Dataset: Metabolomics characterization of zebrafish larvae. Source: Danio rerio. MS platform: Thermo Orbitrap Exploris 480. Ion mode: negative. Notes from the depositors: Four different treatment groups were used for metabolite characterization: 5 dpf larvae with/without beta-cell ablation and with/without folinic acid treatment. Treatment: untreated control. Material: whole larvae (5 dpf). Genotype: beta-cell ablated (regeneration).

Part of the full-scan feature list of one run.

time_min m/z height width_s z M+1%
2.51 187.010 9.3e5 6 1 9
2.51 290.107 7.3e5 5 1 15
2.52 832.513 1.4e6 6 1 54
2.53 85.004 6.9e5 26 - -
2.54 118.049 1.4e6 4 - -
2.54 93.009 7.4e5 3 - -
2.56 208.065 6.6e6 5 1 7
2.56 300.996 6.0e6 5 1 8
2.56 881.518 5.7e6 7 1 51
2.56 855.502 2.7e6 6 1 51
2.56 361.187 1.5e6 5 1 16
2.56 264.091 1.2e6 8 - -
2.56 171.103 9.5e5 16 1 14
2.56 257.006 9.2e5 5 - -
2.57 115.040 2.2e6 5 1 5
2.59 285.080 2.0e6 4 1 13
2.59 116.929 6.4e5 3 - -
2.61 288.929 8.0e5 5 1 15
2.61 547.295 6.7e5 5 1 37
2.62 379.015 8.5e5 4 1 13
2.62 93.009 8.0e5 4 - -
2.62 179.035 7.5e5 5 1 13
2.65 857.516 9.5e5 10 1 49
2.66 216.063 3.3e6 7 1 8
2.66 347.171 9.7e5 6 1 19
2.67 213.063 5.4e6 5 1 7
2.67 230.078 2.5e6 7 1 9
2.67 189.004 1.4e6 8 1 9
2.68 883.533 7.5e6 9 1 53
2.68 93.009 1.1e6 11 - -
2.68 268.930 6.5e5 5 1 10
2.69 196.000 2.1e6 5 2 13
2.69 167.852 7.8e5 10 - -
2.70 242.176 4.5e6 4 1 13
2.70 80.917 3.4e6 5 - -
2.70 78.919 3.1e6 5 - -
2.70 271.065 3.0e6 4 1 14
2.70 180.842 1.5e6 5 - -
2.70 178.844 1.3e6 5 - -
2.70 169.850 1.3e6 9 - -
2.70 222.765 8.4e5 7 - -
2.71 283.264 1.4e7 17 1 19
2.71 834.529 7.6e6 11 1 50
2.71 329.190 3.7e6 7 1 15
2.71 246.992 2.5e6 5 1 8
2.71 243.160 1.0e6 3 1 17
2.72 181.000 2.0e6 22 1 6
2.74 121.030 7.1e6 5 1 7
2.75 195.539 6.4e5 4 2 18
2.76 194.049 7.3e5 5 - -
2.76 229.145 7.0e5 5 1 15
2.76 199.098 6.9e5 4 1 8
2.77 231.124 1.9e6 3 1 12
2.77 326.270 7.9e5 18 1 25
2.77 261.008 7.0e5 3 1 11
2.78 228.161 1.0e6 4 1 16
2.78 244.029 9.8e5 4 1 9
2.79 258.044 2.5e6 4 1 11
2.79 101.024 1.1e6 4 1 5
2.79 333.156 7.9e5 4 1 19
2.80 285.055 1.1e7 3 1 12
2.80 243.045 1.6e6 4 1 9
2.82 232.058 1.5e6 4 1 7
2.82 229.058 1.5e6 4 1 8
2.82 186.052 7.8e5 4 - -
2.83 258.102 1.9e6 4 2 26
2.84 397.187 3.6e6 4 1 20
2.84 131.071 3.0e6 5 1 6
2.84 460.155 2.3e6 3 1 24
2.84 315.175 1.3e6 6 1 14
2.84 214.145 1.2e6 3 1 12
2.84 238.092 1.0e6 6 - -
2.84 185.082 9.1e5 4 1 11
2.85 305.161 3.1e6 3 1 14
2.85 885.547 2.0e6 26 1 56
2.85 288.055 9.9e5 3 1 14
2.86 251.094 1.7e6 4 2 31
2.86 93.009 1.1e6 9 - -
2.86 141.019 8.8e5 4 1 8
2.86 278.061 8.0e5 3 1 12
2.87 530.789 8.1e5 5 - -
2.87 530.288 6.8e5 5 - -
2.88 185.009 5.5e6 65 1 9
2.88 358.017 5.5e6 3 1 12
2.88 178.066 1.4e6 4 1 4
2.88 244.086 1.3e6 3 2 20
2.88 626.346 1.3e6 3 1 35
2.88 301.159 1.1e6 3 1 19
2.88 552.273 1.1e6 4 1 32
2.88 237.079 7.7e5 3 2 28
2.89 609.331 5.3e6 3 1 34
2.89 617.273 2.7e6 3 1 33
2.89 524.278 2.5e6 4 1 30
2.89 612.330 2.3e6 4 1 39
2.89 331.072 1.5e6 4 1 14
2.89 343.072 1.4e6 4 1 20
2.89 524.300 1.1e6 4 1 21
2.89 287.143 1.0e6 5 1 15
2.89 496.268 9.7e5 3 1 28
2.89 619.289 9.0e5 3 1 31
2.89 583.316 8.9e5 3 1 29
2.89 568.268 7.4e5 3 1 40
2.90 218.068 2.2e6 8 1 9
2.93 369.130 1.4e6 6 1 16
2.96 178.051 1.1e7 13 1 10
2.98 332.045 6.6e5 11 1 15
3.03 103.040 2.7e6 67 - -
3.03 293.078 1.4e6 19 1 15
3.03 116.929 9.5e5 18 - -
3.03 273.128 6.8e5 23 1 14
3.03 170.021 6.4e5 19 - -
3.13 90.019 9.1e5 12 - -
3.15 117.056 7.2e5 3 - -
3.18 90.019 8.5e5 14 - -
3.24 94.981 8.4e5 8 - -
3.26 116.929 8.1e5 3 - -
3.28 94.981 9.1e5 7 - -
3.31 93.009 8.1e5 10 - -
3.32 116.929 7.5e5 11 - -
3.33 117.056 7.7e5 3 - -
3.38 217.035 1.7e6 51 - -
3.42 85.004 8.5e5 17 - -
3.44 136.040 9.3e5 20 - -
3.45 93.009 8.1e5 12 - -
3.49 117.056 8.8e5 16 1 6
3.56 191.020 8.1e5 31 - -
3.57 134.895 3.2e6 39 - -
3.59 222.077 7.8e6 37 1 12
3.59 340.104 4.6e6 54 1 15
3.59 238.996 3.7e6 31 1 8
3.59 253.012 3.1e6 33 1 9
3.59 203.020 1.9e6 39 - -
3.59 271.023 1.8e6 31 1 9
3.59 602.302 1.2e6 10 1 38
3.59 254.991 9.2e5 20 1 8
3.59 362.101 8.3e5 18 - -
3.59 376.080 6.9e5 28 - -
3.60 136.892 9.3e5 37 - -
3.62 99.009 7.9e5 14 - -
3.68 93.009 1.1e6 8 - -
3.68 85.004 7.0e5 5 - -
3.70 556.318 2.2e6 14 1 28
3.70 436.283 9.6e5 11 1 24
3.74 85.004 7.2e5 5 - -
3.74 93.009 6.9e5 6 - -
3.76 220.084 8.8e6 28 1 9
3.76 558.334 2.3e6 9 1 30
3.76 181.051 2.1e6 51 - -
3.76 256.061 1.4e6 24 1 10
3.77 218.068 1.4e6 31 1 9
3.79 537.331 6.7e5 13 1 28
3.80 530.302 7.1e6 10 1 27
3.92 480.310 4.9e6 7 1 26
3.92 886.515 7.8e5 16 - -
3.93 117.028 1.5e6 14 - -
3.95 252.088 8.7e6 12 1 14
3.95 292.069 1.9e6 29 - -
3.95 288.065 9.9e5 9 1 14
3.95 175.025 9.9e5 43 - -
3.95 124.991 8.4e5 8 - -
3.95 99.009 7.9e5 18 - -
3.97 93.009 8.3e5 10 - -
3.99 452.278 2.0e6 7 1 21
4.02 145.963 3.0e6 5 - -
4.18 241.119 1.0e6 26 - -
4.18 93.009 7.8e5 12 - -
4.22 145.963 3.5e6 19 - -
4.34 834.508 1.4e6 29 1 49
4.43 469.134 1.2e6 15 1 24
4.43 270.040 9.9e5 12 1 11
4.43 85.004 6.8e5 13 - -
4.44 294.084 4.8e7 28 1 11
4.44 234.063 3.7e7 18 1 9
4.44 103.040 3.9e6 23 - -
4.44 529.155 1.6e6 15 1 27
4.44 160.935 1.6e6 20 - -
4.44 589.176 1.4e6 14 - -
4.44 293.078 1.1e6 20 - -
4.47 330.061 7.7e5 21 - -
4.48 185.028 2.5e6 165 1 10
4.54 226.996 6.9e6 33 - -
4.56 93.009 1.3e6 2 1 5
4.57 228.993 2.4e6 33 - -
4.59 145.963 3.8e6 25 - -
4.59 80.965 8.1e5 3 - -
4.61 93.009 9.8e5 10 - -
4.63 110.976 1.0e6 5 - -
4.63 80.965 9.8e5 3 - -
4.64 346.046 8.8e5 11 1 15
4.68 80.965 1.0e6 5 - -
4.69 110.976 9.3e5 7 1 3
4.69 93.009 8.5e5 4 - -
4.78 99.009 8.1e5 14 1 6
4.81 173.009 6.4e5 36 - -
4.88 151.071 3.9e6 18 - -
4.88 85.004 6.8e5 16 - -
4.97 280.105 8.5e5 29 - -
4.98 131.035 1.9e6 12 1 6
4.99 93.009 8.6e5 6 - -
5.03 129.019 8.4e5 18 1 7
5.04 85.004 6.8e5 3 - -
5.05 93.009 1.1e6 12 - -
5.06 243.171 7.6e5 21 1 14
5.12 144.049 8.1e5 18 - -
5.23 85.004 7.8e5 3 - -
5.25 135.031 8.4e6 20 1 5
5.27 144.036 4.4e6 18 - -
5.29 93.009 1.1e6 12 - -
5.30 85.004 7.5e5 18 - -
5.40 89.024 7.1e6 4 - -
5.42 294.084 1.3e7 24 1 12
5.44 103.040 6.4e6 24 1 5
5.44 145.963 3.8e6 62 - -
5.47 92.034 1.7e6 7 - -
5.51 234.063 1.3e7 27 1 10
5.51 531.171 1.3e6 18 1 30
5.51 243.062 7.6e5 21 - -
5.51 474.168 6.4e5 20 - -
5.56 89.024 1.5e7 23 - -
5.57 92.034 2.3e6 6 - -
5.59 236.079 6.6e7 24 - -
5.59 473.165 3.4e6 20 - -
5.59 237.076 1.0e6 25 - -
5.63 189.041 8.2e5 15 - -
5.64 237.082 6.2e6 24 1 7
5.65 93.009 1.1e6 12 - -
5.65 85.004 8.4e5 5 - -
5.69 821.545 9.5e5 38 - -
5.72 162.042 5.8e6 28 - -
5.75 173.047 7.2e5 28 - -
5.78 186.052 1.7e6 18 1 6
5.84 85.004 1.0e6 12 - -
5.85 187.098 5.3e6 11 1 10
5.85 151.026 3.8e6 19 1 6
5.85 183.016 3.1e6 16 - -
5.85 160.031 3.0e6 18 - -
5.85 209.080 7.1e5 9 - -
5.99 92.035 8.8e5 12 - -
6.01 157.037 5.2e6 18 - -
6.10 145.963 3.8e6 35 - -
6.10 103.040 3.4e6 35 - -
6.11 847.560 1.1e6 41 1 61
6.11 850.560 7.2e5 25 1 58
6.11 762.508 6.5e5 37 1 50
6.18 502.157 9.8e5 5 1 27
6.18 168.060 6.4e5 4 - -
6.19 218.103 4.4e7 4 1 10
6.19 228.131 1.3e7 4 - -
6.19 173.082 2.8e6 4 1 9
6.19 437.214 2.3e6 3 1 21
6.19 227.127 2.1e6 4 - -
6.19 254.080 1.3e6 4 1 8
6.19 447.241 1.3e6 3 1 10
6.20 132.012 1.3e6 7 1 7
6.22 85.004 7.1e5 11 - -
6.22 102.020 6.8e5 2 - -
6.23 346.089 3.4e7 4 1 14
6.23 160.062 2.1e6 4 1 9
6.23 343.064 1.4e6 4 - -
6.23 234.019 1.1e6 4 1 6
6.23 693.186 7.0e5 3 1 25
6.23 260.024 7.0e5 4 - -
6.23 88.004 6.9e5 8 - -
6.24 182.032 4.3e7 5 1 5
6.24 355.162 3.7e6 4 1 15
6.24 139.026 3.2e6 5 1 5
6.24 201.041 2.4e6 5 1 9
6.24 286.087 1.5e6 5 1 13
6.24 102.020 1.3e6 3 - -
6.24 317.073 7.2e5 5 - -
6.25 121.033 3.9e6 2 - -
6.25 183.029 7.9e5 5 - -
6.26 173.009 6.0e6 7 1 7
6.26 179.029 9.1e5 6 - -
6.27 146.046 2.3e6 4 1 6
6.27 197.032 1.6e6 4 - -
6.27 167.021 1.5e6 4 1 5
6.27 129.019 1.1e6 7 1 6
6.27 152.060 8.3e5 4 - -
6.28 400.115 1.3e6 4 1 22
6.28 244.015 8.0e5 4 - -
6.29 117.019 7.5e5 3 - -
6.31 128.035 5.8e6 5 1 6
6.31 720.897 6.7e5 5 2 82
6.32 196.064 1.3e6 6 - -
6.32 178.053 8.1e5 6 - -
6.32 76.040 6.5e5 3 - -
6.35 93.009 8.4e5 7 - -
6.35 203.056 6.8e5 14 1 11
6.36 117.019 1.5e6 4 1 9
6.36 76.040 1.2e6 3 - -
6.38 120.029 3.0e6 11 - -
6.41 121.033 4.0e7 11 1 0
6.41 120.030 3.0e6 7 - -
6.41 76.040 1.2e6 6 - -
6.41 226.099 1.1e6 3 1 12
6.41 220.958 1.0e6 9 - -
6.42 93.009 7.2e5 7 - -
6.42 265.055 6.8e5 10 - -
6.43 145.963 3.8e6 4 - -
6.46 250.058 9.6e5 7 - -
6.49 85.004 6.4e5 3 - -
6.52 175.025 8.7e6 8 1 7
6.52 226.996 3.0e6 12 1 7
6.52 267.074 1.5e6 7 1 10
6.52 272.090 1.2e6 7 1 5
6.52 208.986 9.3e5 8 1 8
6.57 150.042 7.3e6 7 1 6
6.63 182.032 4.5e6 13 1 5
6.65 85.004 9.4e5 24 - -
6.67 203.083 1.2e7 7 1 11
6.67 178.037 2.8e6 14 1 7
6.68 236.079 1.0e7 7 1 10
6.68 192.053 8.1e5 7 1 9
6.68 201.041 7.5e5 16 - -
6.73 164.072 2.3e7 7 1 10
6.74 180.053 1.3e6 5 1 6
6.76 103.040 4.5e6 58 - -
6.76 128.035 7.0e5 5 1 5
6.80 130.087 2.2e7 7 1 0
6.80 145.014 3.3e6 5 1 6
6.80 131.091 1.4e6 7 1 6
6.80 150.031 1.2e6 5 - -
6.80 101.024 8.3e5 3 1 4
6.85 165.005 1.1e7 6 1 5
6.85 335.049 7.7e6 6 1 10
6.85 166.013 1.1e6 8 - -
6.86 167.021 3.5e7 7 1 6
6.88 256.094 8.5e5 6 1 10
6.89 282.084 1.6e6 6 1 11
6.89 287.101 1.3e6 6 1 5
6.92 120.029 1.0e6 6 - -
6.93 121.033 1.4e7 4 - -
6.94 364.101 1.1e6 5 1 14
6.94 164.058 7.2e5 6 1 9
6.98 196.073 1.1e8 5 1 9
6.98 393.153 7.2e6 4 1 17
6.98 252.074 4.4e6 6 1 10
6.98 154.062 1.3e6 4 1 8
6.98 197.070 1.2e6 5 - -
6.98 209.080 1.0e6 4 - -
6.98 152.083 6.9e5 4 1 9
7.00 194.068 3.3e6 5 1 8
7.00 238.095 2.1e6 5 1 10
7.01 148.044 7.0e6 4 1 6
7.01 85.004 8.5e5 18 - -
7.04 145.014 7.6e5 7 - -
7.05 176.093 1.3e6 5 1 10
7.05 162.077 6.9e5 5 1 8
7.06 145.963 3.5e6 24 - -
7.07 135.030 1.9e6 14 1 5
7.07 400.136 1.1e6 9 1 22
7.07 415.105 8.6e5 5 1 16
7.09 203.056 1.1e8 11 1 9
7.09 210.077 7.0e6 6 1 10
7.09 171.030 2.7e6 11 1 8
7.09 297.146 1.5e6 3 1 11
7.09 185.046 6.5e5 11 - -
7.09 99.009 6.5e5 11 - -
7.12 361.141 1.0e6 4 1 18
7.12 245.043 7.9e5 5 - -
7.12 214.074 6.9e5 9 - -
7.12 203.043 6.4e5 11 - -
7.13 180.067 1.1e8 6 1 10
7.13 124.007 1.4e7 3 - -
7.13 418.584 4.3e6 4 1 6
7.13 321.088 2.0e6 3 1 11
7.13 418.082 1.9e6 5 1 12
7.13 163.040 8.1e5 6 - -
7.14 188.056 1.0e6 3 - -
7.15 286.060 6.5e5 7 - -
7.16 124.007 2.2e7 3 1 2
7.16 396.575 5.6e6 4 1 5
7.16 249.022 2.9e6 5 1 4
7.16 396.074 2.3e6 4 1 10
7.16 207.015 1.2e6 5 - -
7.16 203.061 1.1e6 5 - -
7.17 114.020 1.1e6 3 - -
7.17 395.572 6.9e5 5 - -
7.19 174.041 1.2e8 4 1 6
7.19 300.062 8.9e5 5 - -
7.19 134.036 8.4e5 5 - -
7.19 130.051 7.4e5 5 - -
7.20 152.047 5.5e6 5 - -
7.21 116.072 7.0e6 7 1 5
7.21 122.086 3.6e6 5 - -
7.22 363.118 1.3e6 4 - -
7.22 300.106 8.0e5 4 - -
7.23 175.048 3.1e6 4 1 5
7.23 132.041 2.0e6 5 1 4
7.23 78.959 6.4e5 2 - -
7.24 221.030 3.9e6 3 1 7
7.24 122.086 2.6e6 3 - -
7.24 350.073 2.1e6 3 - -
7.24 259.130 1.2e6 3 1 13
7.24 302.122 9.5e5 3 - -
7.24 191.020 8.8e5 10 - -
7.24 303.083 7.7e5 3 - -
7.24 349.572 7.0e5 3 - -
7.24 308.099 6.6e5 3 - -
